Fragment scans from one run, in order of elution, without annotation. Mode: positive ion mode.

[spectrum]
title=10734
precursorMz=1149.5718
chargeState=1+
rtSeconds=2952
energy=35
436.2509=16.71%
516.3434=27.88%
526.2573=32.91%
601.6793=18.43%
659.2563=18.08%
663.0275=29.49%
679.5576=17.50%
750.6051=21.09%
758.6041=26.42%
759.3154=21.70%
767.0768=16.35%
799.3552=17.97%
801.4725=23.01%
812.6921=16.63%
830.5916=24.51%
890.6361=17.74%
935.1396=23.41%
967.3888=15.31%
984.8118=18.90%
1015.6790=35.64%
1016.3694=100.00%
1017.7482=26.03%
1034.4799=44.19%
1059.4983=16.15%
1074.4336=40.01%
1075.7749=27.98%
1077.6090=25.15%
1085.5104=64.26%
1086.5969=26.05%
1098.2065=39.36%
1099.7689=51.03%
1104.9880=27.81%
1107.0159=36.72%
1113.7334=19.18%
1131.1350=56.59%
1131.8892=39.55%

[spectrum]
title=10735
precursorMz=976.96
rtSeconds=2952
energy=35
458.5540=34.08%
489.4164=41.46%
607.3479=37.62%
616.3485=39.16%
646.2603=25.32%
650.9444=28.78%
674.4484=29.71%
677.7176=24.49%
688.3198=31.35%
694.0016=36.62%
698.4003=25.44%
716.2425=100.00%
721.0157=34.55%
730.7890=29.54%
731.5668=28.10%
736.4143=34.08%
764.5710=24.62%
774.1992=36.50%
786.2006=34.57%
795.4570=27.86%
838.5564=30.35%
844.4550=73.93%
845.5576=45.70%
863.3090=36.55%
867.8568=34.25%
879.9910=30.74%
882.5773=72.02%
884.2090=24.50%
911.4996=38.55%
926.7329=37.92%
931.0638=24.17%
932.2769=54.20%
940.3264=29.81%
958.4951=90.14%
959.1520=33.03%
966.3008=27.34%

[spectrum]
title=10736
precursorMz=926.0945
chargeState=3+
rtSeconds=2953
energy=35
468.2619=2.58%
496.2534=4.86%
761.0925=1.97%
812.1365=4.21%
815.7776=1.67%
853.8271=3.09%
869.7903=4.65%
902.9896=2.15%
908.3677=1.76%
984.7405=2.82%
1092.8026=2.89%
1132.2380=2.77%
1141.3948=100.00%
1142.2367=15.14%
1154.4843=1.78%
1184.1699=2.23%
1204.6914=1.78%
1222.9093=17.24%
1223.8459=4.27%
1248.9348=2.60%
1249.9650=2.41%
1257.7893=14.40%
1258.6195=9.41%
1279.9208=23.12%
1280.8092=9.41%
1359.2803=3.00%
1379.5719=2.32%
1821.9034=2.86%
1843.3563=21.44%
1861.8680=1.79%
1895.6033=10.78%
1936.4480=2.28%
1947.3768=4.94%
1962.7976=2.86%
1993.5746=2.25%
1998.5496=26.39%

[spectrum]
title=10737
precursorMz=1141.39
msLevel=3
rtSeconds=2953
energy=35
322.1592=16.03%
492.4430=21.24%
526.1898=9.66%
544.2670=42.16%
565.4357=14.70%
575.3807=22.49%
624.3579=17.03%
630.5574=15.67%
641.1738=24.16%
648.6552=28.30%
659.2131=84.81%
660.1165=10.94%
703.5597=18.42%
717.2961=15.69%
787.6445=10.08%
811.9913=51.17%
815.2104=9.91%
822.5520=11.24%
869.2233=19.40%
902.4946=10.09%
909.9874=23.73%
942.6783=18.76%
943.6416=11.98%
984.4501=15.39%
992.7877=27.54%
1001.2708=62.45%
1010.0065=100.00%
1010.7109=17.40%
1030.8900=9.33%
1049.0918=20.02%
1058.1908=18.35%
1060.6074=28.54%
1077.4491=42.41%
1092.4656=11.29%
1097.6555=25.46%
1123.6803=16.44%

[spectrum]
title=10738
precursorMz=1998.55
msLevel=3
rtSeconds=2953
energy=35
1551.6245=1.74%
1855.0232=2.60%
1860.9646=25.78%
1884.7800=1.08%
1887.4563=1.49%
1905.2883=1.72%
1919.4958=18.43%
1924.2825=17.52%
1924.9539=1.80%
1926.0808=19.15%
1932.9509=1.15%
1935.6074=9.57%
1936.5894=1.65%
1942.1177=12.11%
1951.9011=100.00%
1962.8206=23.88%
1965.1636=1.34%
1968.5571=99.51%
1969.9980=16.81%
1973.3638=9.42%
1976.1440=1.20%
1976.8950=1.20%
1980.6262=5.40%
1986.8994=9.75%
1989.7483=66.06%
1991.7688=1.15%
1994.6680=1.03%

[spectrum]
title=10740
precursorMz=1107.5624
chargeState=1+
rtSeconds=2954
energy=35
562.2543=23.96%
716.5345=16.52%
748.4684=18.90%
827.2510=61.87%
844.8097=14.90%
845.4365=100.00%
873.4164=63.13%
905.0131=14.15%
914.0614=14.31%
925.6910=17.66%
942.3752=14.94%
955.1830=26.44%
957.5066=15.52%
958.4307=52.98%
959.5073=20.13%
960.5234=16.32%
961.4320=16.32%
964.4813=19.53%
975.4187=16.08%
976.3586=47.36%
987.8403=18.53%
988.9979=14.72%
992.5142=18.96%
994.5747=46.00%
999.0227=21.79%
1035.3038=38.77%
1041.0461=19.06%
1043.6451=20.80%
1055.0930=18.41%
1060.4231=15.45%
1066.3027=14.58%
1071.4740=16.11%
1072.6332=38.82%
1088.6133=41.33%
1089.6243=63.33%
1094.0405=16.88%

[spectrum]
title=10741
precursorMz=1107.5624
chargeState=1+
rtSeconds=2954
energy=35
716.4720=20.48%
794.1307=22.91%
823.0646=21.39%
827.4261=39.45%
828.3394=36.45%
846.5964=69.53%
864.4865=18.60%
873.5909=40.99%
874.5507=52.29%
890.7117=20.07%
955.9513=28.88%
958.3236=24.61%
959.5758=37.99%
973.1722=33.03%
976.5381=84.62%
977.4526=100.00%
981.3308=19.60%
982.8032=28.52%
995.4387=20.83%
1000.0085=26.27%
1002.2139=26.07%
1008.5596=20.50%
1015.8049=29.59%
1021.2119=39.53%
1046.6311=23.10%
1053.3865=26.93%
1054.3153=34.69%
1057.6943=30.69%
1062.5082=24.84%
1065.0640=32.91%
1071.2888=20.84%
1079.4380=18.96%
1080.1904=21.25%
1086.7396=26.66%
1090.4014=43.87%
1091.4229=61.04%

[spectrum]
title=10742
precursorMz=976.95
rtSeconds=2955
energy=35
429.3911=25.54%
439.4822=28.76%
450.4080=26.15%
480.0280=42.75%
593.2887=27.95%
597.5570=45.09%
603.2416=39.40%
634.1778=28.74%
652.6385=33.76%
653.5235=28.08%
680.9173=27.98%
700.4313=32.18%
703.5628=23.68%
714.5539=28.12%
716.9034=33.84%
730.4879=48.61%
731.5389=47.39%
732.4018=37.40%
772.6339=33.18%
799.4578=23.55%
812.7070=25.46%
826.3937=28.66%
829.3066=26.07%
830.5786=36.94%
844.5023=100.00%
847.7928=23.72%
848.7075=28.66%
863.1326=81.15%
864.7557=34.28%
867.7925=29.25%
882.6898=31.81%
883.3239=30.69%
901.5187=28.93%
918.9908=33.74%
931.8762=43.31%
958.6107=62.79%

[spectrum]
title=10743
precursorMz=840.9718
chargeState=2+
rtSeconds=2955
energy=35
439.3204=1.26%
605.2669=2.63%
607.4422=1.27%
612.5793=4.80%
624.3796=2.84%
648.3989=1.68%
652.9837=1.32%
660.0822=1.55%
662.1064=20.10%
669.1182=17.70%
704.7645=6.43%
709.7199=5.93%
717.3845=1.61%
718.6675=100.00%
719.3725=1.69%
720.4442=1.65%
721.1746=1.59%
723.2137=1.30%
725.6663=6.68%
727.3801=8.37%
728.0150=2.57%
761.2471=9.75%
766.5828=1.70%
775.1270=68.16%
776.0947=1.88%
822.6124=1.96%
823.2917=1.82%
947.4795=1.73%
1110.9755=2.11%
1111.7808=3.48%
1223.5746=2.21%
1224.6539=1.59%
1336.7188=6.96%
1337.7849=7.98%
1435.7477=8.41%
1436.8994=7.87%

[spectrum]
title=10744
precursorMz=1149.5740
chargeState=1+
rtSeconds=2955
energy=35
369.4305=19.97%
553.9008=71.29%
585.2362=23.36%
596.4559=36.57%
604.1100=73.88%
654.3029=49.41%
694.7020=18.75%
711.9325=51.37%
713.3406=32.18%
735.4982=28.22%
763.4308=62.55%
820.4114=22.68%
821.5083=9.70%
879.4883=22.57%
889.6287=100.00%
892.7864=52.83%
901.9244=51.76%
904.3743=17.29%
919.6143=25.17%
921.7377=26.49%
928.6412=16.03%
951.3494=34.72%
966.5469=26.42%
985.2677=26.68%
997.9016=71.19%
1006.5020=56.74%
1012.0088=13.54%
1033.5076=25.20%
1036.7837=12.09%
1052.7301=16.49%
1095.3198=75.15%
1131.3359=68.60%

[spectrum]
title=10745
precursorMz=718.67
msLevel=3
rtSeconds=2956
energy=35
364.2874=2.05%
419.9993=2.05%
454.9518=2.13%
462.3290=2.93%
489.3806=2.81%
490.2119=4.20%
558.3543=1.97%
571.2608=2.66%
596.8104=6.18%
601.6282=3.69%
602.4490=2.24%
603.2004=2.58%
604.1690=2.78%
605.3397=17.71%
606.3563=11.33%
612.2607=6.81%
612.9827=6.05%
617.7958=4.09%
634.4467=3.09%
637.4324=2.93%
639.1494=3.19%
646.2664=1.84%
647.9790=9.06%
652.7185=4.79%
653.3442=10.63%
659.6819=5.94%
660.4351=9.31%
662.0279=100.00%
668.9844=20.96%
674.4327=2.13%
687.6190=2.24%
691.0533=4.48%
695.8856=6.03%
697.1648=3.73%
704.3837=16.14%
705.0197=8.78%

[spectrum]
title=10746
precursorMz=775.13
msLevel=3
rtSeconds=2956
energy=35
354.3610=5.22%
489.2458=1.17%
552.6484=4.78%
605.4391=1.28%
606.5761=2.09%
617.4365=4.72%
648.1048=8.56%
653.5598=3.43%
655.5734=4.34%
661.9454=16.85%
669.1167=14.56%
670.3699=2.81%
682.4362=1.35%
704.3075=11.02%
704.9421=2.30%
709.3870=15.20%
710.4530=4.20%
711.0588=3.90%
716.6196=3.21%
717.4947=5.60%
718.4360=100.00%
719.1797=2.44%
721.4385=3.16%
725.5673=3.07%
752.5711=4.02%
761.1682=18.36%

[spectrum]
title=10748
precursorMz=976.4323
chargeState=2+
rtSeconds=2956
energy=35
731.1706=4.90%
758.1315=5.50%
812.3723=5.35%
814.2629=5.36%
817.9365=8.00%
845.0040=11.13%
845.6811=7.17%
863.3137=9.97%
873.5013=6.21%
882.4766=10.08%
894.4512=5.83%
917.9961=17.82%
924.4492=8.72%
937.8203=6.89%
957.1744=12.00%
958.5750=16.91%
959.4319=12.44%
964.2266=15.45%
1045.5708=8.65%
1057.4617=7.24%
1058.6917=7.17%
1063.8438=6.23%
1170.3340=4.95%
1199.8579=10.22%
1210.6552=7.62%
1215.1259=16.21%
1244.8203=10.31%
1246.5894=6.28%
1267.6428=6.10%
1538.7567=4.84%
1841.4148=11.47%
1869.1744=100.00%
1881.1116=32.98%
1933.0369=97.02%
1945.0084=12.63%
1948.8768=67.33%

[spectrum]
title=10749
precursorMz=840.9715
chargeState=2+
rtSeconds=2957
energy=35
605.7125=3.70%
612.7583=6.71%
653.1133=1.54%
655.1180=1.28%
661.8874=13.73%
662.5544=11.48%
669.0341=17.29%
696.3137=1.29%
704.6129=4.42%
709.6790=6.88%
718.6230=100.00%
719.4601=2.23%
725.3641=3.72%
725.9896=2.79%
727.6664=14.50%
733.4517=1.66%
752.7297=1.39%
761.1037=11.35%
766.3185=6.37%
775.1785=81.25%
781.9982=1.38%
822.5562=6.09%
823.5903=2.13%
947.9399=3.23%
948.8769=1.63%
997.5449=1.33%
1110.5317=2.40%
1111.5605=2.27%
1210.4922=1.36%
1223.5867=3.19%
1224.6116=3.70%
1322.7905=1.53%
1336.6600=6.51%
1337.7897=9.09%
1435.8661=7.04%
1436.7850=12.18%

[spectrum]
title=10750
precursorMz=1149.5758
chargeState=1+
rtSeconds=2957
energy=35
787.2007=9.03%
789.5908=6.16%
807.3632=7.57%
816.1970=6.73%
818.5015=6.23%
885.5209=6.42%
901.3940=15.92%
902.4452=20.94%
919.1925=12.68%
920.4247=17.91%
970.0341=7.31%
982.4275=8.66%
987.8204=6.09%
1005.6184=9.30%
1014.3718=6.81%
1015.3733=41.33%
1016.5902=7.84%
1017.5712=20.87%
1030.1729=6.27%
1032.7942=16.55%
1033.5797=100.00%
1034.6321=10.41%
1036.4509=6.15%
1053.2543=13.17%
1060.6161=10.69%
1074.4058=5.50%
1084.7769=10.33%
1099.3629=6.91%
1105.6633=8.53%
1109.3060=5.79%
1113.4969=6.23%
1115.4833=6.56%
1116.4586=14.82%
1117.3610=7.61%
1130.7058=22.13%
1131.5266=20.20%

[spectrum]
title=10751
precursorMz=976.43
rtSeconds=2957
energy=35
414.2433=10.04%
458.2727=13.48%
600.3301=12.32%
617.1769=17.27%
696.1699=10.30%
716.1796=11.32%
722.5177=14.28%
723.7997=10.97%
730.4545=14.71%
731.3473=13.17%
746.3124=14.43%
748.2337=11.54%
754.4534=10.52%
770.1561=17.50%
786.8772=8.90%
811.4519=8.70%
813.7759=9.93%
832.9285=16.85%
844.1804=17.38%
845.3979=46.41%
853.6411=10.06%
861.3625=11.30%
862.8904=16.96%
863.5883=11.20%
873.5419=18.23%
882.3435=45.70%
894.4362=33.01%
903.3080=17.63%
918.0135=100.00%
918.8345=15.73%
926.7693=23.84%
931.7042=12.68%
932.5930=20.21%
949.3372=13.21%
958.3100=24.89%
959.7278=10.93%

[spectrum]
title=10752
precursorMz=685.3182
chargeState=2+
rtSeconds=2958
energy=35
440.0867=55.13%
440.9517=29.13%
455.1652=26.54%
473.2989=32.47%
501.5203=26.51%
517.2635=18.03%
518.9494=15.67%
530.6979=19.59%
536.2267=37.57%
538.6717=29.86%
553.0082=29.03%
554.3693=100.00%
555.7996=16.31%
569.1522=32.71%
570.4281=26.49%
572.4726=22.08%
586.2604=20.95%
621.3095=30.64%
625.2635=25.54%
631.3036=16.59%
638.6789=23.32%
650.5608=16.30%
662.7339=31.79%
663.4268=18.32%
666.6324=39.97%
667.5797=96.14%
668.5659=30.52%
745.0744=22.20%
758.3340=17.94%
788.9266=40.06%
804.8123=16.60%
837.9767=19.24%
997.6815=28.56%
1034.8234=15.38%
1187.6616=27.81%
1206.6425=15.60%

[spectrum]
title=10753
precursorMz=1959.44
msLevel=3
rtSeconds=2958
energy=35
1803.2754=4.31%
1852.8525=7.47%
1873.6025=4.14%
1896.8879=1.19%
1928.9866=4.72%
1937.9485=1.56%
1940.7490=2.00%
1943.9617=2.42%
1946.4729=1.92%
1952.8860=1.67%
1956.1936=100.00%

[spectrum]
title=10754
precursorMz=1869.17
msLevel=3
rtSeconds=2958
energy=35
972.7149=13.07%
1488.1716=5.26%
1743.6268=6.61%
1778.0353=100.00%
1808.3627=5.26%
1825.6959=26.51%
1841.1439=81.93%
1847.5959=9.58%
1856.8414=9.13%
1860.9789=78.91%

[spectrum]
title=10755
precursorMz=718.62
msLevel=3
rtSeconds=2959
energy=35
226.8210=1.56%
276.8430=1.97%
459.0460=2.71%
489.3365=2.14%
507.7968=3.88%
534.4922=2.23%
556.4474=2.05%
557.0884=2.37%
574.2047=1.74%
596.4429=8.43%
598.4814=2.76%
602.5694=3.11%
603.6635=5.97%
604.5822=1.88%
605.6652=10.60%
607.1764=7.23%
612.3370=3.29%
626.1666=1.59%
639.5267=1.47%
644.5967=4.84%
648.1776=14.47%
649.8130=2.94%
653.3331=17.66%
654.5452=3.23%
660.0863=2.37%
662.1674=100.00%
664.8564=1.49%
667.4346=1.76%
668.8244=7.23%
669.5501=7.97%
672.7172=3.38%
693.9133=2.58%
695.3423=10.31%
696.2211=1.74%
703.2842=1.56%
704.7885=15.53%

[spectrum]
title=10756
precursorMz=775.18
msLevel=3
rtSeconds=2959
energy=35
227.3501=1.36%
297.2646=1.47%
517.4807=5.02%
546.7939=2.94%
583.5811=2.40%
594.7127=8.22%
602.5839=3.58%
606.2574=3.60%
612.5769=2.80%
653.1263=6.18%
659.9051=4.91%
661.9140=12.62%
668.7243=1.95%
669.5621=1.83%
671.6380=1.30%
690.1000=1.57%
695.9163=2.89%
704.2245=2.09%
704.8688=3.69%
709.2613=5.02%
710.1697=9.43%
711.6575=5.98%
716.2629=6.38%
717.0602=6.98%
718.6395=100.00%
719.7969=1.13%
721.3943=3.17%
725.4150=26.95%
744.4796=1.35%
751.8588=2.91%
752.5539=2.20%
757.8021=5.40%
760.8646=9.56%

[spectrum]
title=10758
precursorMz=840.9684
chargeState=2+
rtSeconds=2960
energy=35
413.4092=3.70%
463.2918=2.75%
602.3059=3.11%
605.8217=3.23%
607.2490=4.12%
612.5837=5.27%
657.4197=4.39%
662.0855=40.99%
667.6271=2.84%
668.8986=10.50%
675.2257=4.45%
691.4500=3.85%
695.9726=2.58%
709.2745=9.36%
710.0207=4.87%
718.5104=100.00%
719.4517=3.89%
722.6109=2.58%
725.4385=8.45%
727.5685=19.01%
752.4948=4.36%
761.5016=6.10%
765.7812=6.88%
766.8840=5.22%
774.7891=48.75%
775.5237=20.51%
822.4081=5.80%
823.5731=5.29%
1001.6143=2.57%
1111.7097=4.62%
1210.6576=5.29%
1223.8206=2.58%
1336.7072=8.82%
1337.6659=10.50%
1435.6001=7.71%
1436.8855=4.27%

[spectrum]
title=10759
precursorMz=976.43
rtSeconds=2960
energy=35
420.3218=17.47%
476.4183=33.89%
506.1438=18.47%
547.5035=17.53%
603.6130=18.15%
620.4346=55.37%
626.2110=24.74%
632.3992=52.88%
645.3843=58.25%
657.4473=46.92%
658.4020=36.62%
674.2495=53.96%
687.5335=37.26%
695.1988=24.73%
716.3322=46.88%
732.4701=53.81%
739.5397=29.39%
746.5647=33.40%
757.3431=37.43%
772.3221=34.47%
779.8951=74.32%
781.3196=25.59%
789.0236=24.69%
796.6315=47.34%
813.4875=36.04%
849.4716=18.80%
860.5206=21.86%
862.6461=77.34%
909.2449=37.96%
913.2411=19.86%
920.1271=25.24%
921.9455=76.32%
932.0923=100.00%
948.4616=25.85%
958.2661=60.64%
959.6245=36.01%

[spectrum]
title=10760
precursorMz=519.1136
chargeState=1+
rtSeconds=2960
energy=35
271.0772=100.00%
370.2266=1.46%
432.3741=1.42%
433.1408=10.19%
501.2077=1.83%

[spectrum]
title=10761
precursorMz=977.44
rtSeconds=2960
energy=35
414.1495=16.24%
500.3981=6.20%
580.2098=5.72%
600.4772=10.21%
712.2092=6.26%
717.4612=5.37%
726.4969=5.35%
731.4422=25.15%
732.4282=12.22%
781.0863=6.48%
798.9081=5.69%
811.8153=5.57%
812.7120=5.40%
813.7147=7.13%
830.5697=11.68%
836.2318=8.18%
844.3132=5.97%
845.8846=15.60%
855.6894=6.57%
863.9726=7.87%
865.8608=6.33%
874.0867=11.31%
882.8755=83.98%
884.4983=7.56%
890.1356=11.32%
894.5131=14.17%
895.5373=22.81%
910.4370=6.17%
918.4482=100.00%
927.2868=14.10%
941.3613=9.67%
942.3555=7.53%
958.8586=16.13%
959.7387=8.98%
960.6046=5.31%
962.3808=8.54%

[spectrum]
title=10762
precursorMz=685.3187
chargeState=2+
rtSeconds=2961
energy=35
277.2880=12.70%
326.1566=19.10%
360.2638=39.23%
369.3702=13.22%
440.2589=31.30%
456.5629=17.02%
457.5165=14.60%
472.2910=13.20%
473.3710=36.74%
496.4423=17.75%
520.7042=13.90%
525.4447=12.10%
536.2179=12.89%
538.5544=18.48%
549.2999=22.07%
553.3773=56.15%
554.3854=69.04%
569.2817=100.00%
570.3903=85.60%
586.3489=13.85%
619.7695=25.22%
644.4322=14.54%
647.0074=21.84%
649.4493=30.37%
666.3369=21.55%
667.4090=81.98%
675.7902=71.19%
719.2377=12.05%
794.3751=12.18%
825.3838=20.36%
833.8746=17.47%
844.2953=16.70%
852.4339=18.48%
921.3938=16.46%
924.2549=14.25%
995.4766=12.28%

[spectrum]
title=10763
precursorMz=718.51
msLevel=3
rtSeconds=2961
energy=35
326.5063=1.59%
351.3017=1.64%
391.9525=2.18%
404.2419=3.18%
420.2516=2.01%
449.7307=4.34%
462.5187=1.93%
489.2414=1.64%
505.3312=3.96%
507.4374=4.03%
546.9645=10.90%
552.4178=4.35%
556.6212=7.44%
597.0233=5.34%
602.3360=2.87%
605.6742=34.16%
606.6955=5.87%
612.4562=18.99%
627.9074=2.41%
636.9537=3.01%
648.3632=4.41%
649.9415=6.44%
652.8076=11.45%
653.4108=3.04%
659.8121=9.89%
661.9377=100.00%
662.7333=3.49%
664.8061=2.99%
669.1161=18.52%
670.2106=6.40%
679.2023=1.74%
685.4128=8.11%
686.1884=4.25%
688.8409=4.21%
691.8107=2.92%
704.6526=29.91%

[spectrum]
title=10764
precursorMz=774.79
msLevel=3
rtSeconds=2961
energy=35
288.9854=3.06%
325.9653=13.01%
606.1838=12.57%
616.5408=3.43%
645.1284=14.05%
653.2386=19.41%
655.1360=3.41%
662.2110=15.84%
662.8836=14.89%
665.4203=12.26%
668.9455=20.67%
703.5266=8.22%
704.4048=30.10%
711.5889=2.91%
715.4868=10.88%
718.3477=100.00%
719.4355=5.22%
721.3656=10.38%
723.3526=4.15%
725.4722=12.94%
727.5236=5.77%
759.5291=11.61%
760.9943=1.83%
763.4803=7.36%
766.3828=7.57%

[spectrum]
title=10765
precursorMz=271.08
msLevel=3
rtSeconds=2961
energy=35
145.0231=6.68%
148.9928=30.52%
152.9113=35.89%
159.0480=8.67%
187.0696=5.55%
197.0159=4.42%
199.3856=1.21%
201.1163=1.96%
203.1313=6.23%
215.0864=100.00%
225.1358=11.17%
227.1283=2.33%
229.0768=7.31%
243.0865=29.79%
253.0484=24.15%
253.7041=2.25%

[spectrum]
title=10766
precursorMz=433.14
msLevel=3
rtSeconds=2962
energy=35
263.2924=1.46%
271.1124=100.00%

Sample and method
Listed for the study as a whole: food metagenome, blank sample
MS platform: LTQ-FT (Thermo Fisher Scientific)
This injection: organism: food metagenome; food: Natto
Study: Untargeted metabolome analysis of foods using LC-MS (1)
